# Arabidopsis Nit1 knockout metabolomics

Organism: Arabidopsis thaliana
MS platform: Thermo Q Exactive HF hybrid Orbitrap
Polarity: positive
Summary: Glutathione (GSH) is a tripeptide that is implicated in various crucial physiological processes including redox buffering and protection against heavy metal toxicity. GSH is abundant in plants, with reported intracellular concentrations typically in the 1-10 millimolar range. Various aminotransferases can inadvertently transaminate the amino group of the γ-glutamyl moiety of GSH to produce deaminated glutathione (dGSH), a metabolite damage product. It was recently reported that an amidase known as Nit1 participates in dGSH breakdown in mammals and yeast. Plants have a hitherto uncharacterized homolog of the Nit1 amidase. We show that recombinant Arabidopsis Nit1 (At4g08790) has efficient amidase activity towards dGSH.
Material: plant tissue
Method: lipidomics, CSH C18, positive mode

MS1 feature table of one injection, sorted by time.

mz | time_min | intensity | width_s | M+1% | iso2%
301.1951 | 12.42 | 3.6e5 | 19 | - | -
192.0739 | 12.42 | 3.4e5 | 3 | - | -
121.0287 | 12.43 | 5.3e5 | 51 | - | -
130.1535 | 12.44 | 3.5e5 | 6 | - | -
214.0341 | 12.45 | 4.4e5 | 15 | - | -
279.1364 | 12.45 | 3.6e5 | 11 | - | -
149.0332 | 12.49 | 3.7e5 | 12 | - | -
159.0113 | 12.49 | 1.8e6 | 30 | - | -
493.4090 | 12.49 | 4.9e5 | 21 | - | -
210.0844 | 12.51 | 5.7e5 | 4 | - | -
191.0707 | 12.52 | 3.1e6 | 16 | - | -
167.0342 | 12.52 | 1.4e6 | 25 | - | -
265.1441 | 12.52 | 6.3e5 | 17 | - | -
369.3522 | 12.52 | 3.8e5 | 4 | - | -
214.0316 | 12.52 | 4.2e5 | 3 | - | -
380.2801 | 12.53 | 2.7e6 | 44 | - | -
352.2489 | 12.53 | 1.1e6 | 43 | - | -
393.2911 | 12.53 | 9.7e5 | 50 | - | -
130.1649 | 12.53 | 4.5e5 | 11 | - | -
342.1920 | 12.53 | 4.1e5 | 9 | - | -
237.0758 | 12.53 | 3.8e5 | 2 | - | -
192.0739 | 12.55 | 4.4e5 | 5 | - | -
338.2333 | 12.56 | 7.3e5 | 40 | 15 | -
135.0840 | 12.56 | 4.3e5 | 8 | - | -
151.0276 | 12.57 | 5.0e5 | 52 | - | -
369.3525 | 12.57 | 3.9e5 | 3 | - | -
144.1750 | 12.58 | 1.1e6 | 59 | - | -
214.0349 | 12.58 | 4.0e5 | 10 | - | -
149.0195 | 12.59 | 1.4e6 | 3 | - | -
256.8212 | 12.60 | 4.0e5 | 15 | - | -
214.1481 | 12.61 | 4.6e5 | 18 | - | -
282.1680 | 12.62 | 3.3e5 | 4 | - | -
214.1092 | 12.62 | 5.7e5 | 15 | - | -
130.1615 | 12.64 | 9.1e5 | 8 | - | -
371.2410 | 12.65 | 4.6e5 | 19 | - | -
210.0845 | 12.65 | 4.5e5 | 2 | - | -
130.1533 | 12.65 | 3.9e5 | 2 | - | -
254.8243 | 12.65 | 3.8e5 | 17 | - | -
132.1385 | 12.66 | 9.5e5 | 19 | - | -
435.3225 | 12.66 | 5.8e5 | 14 | - | -
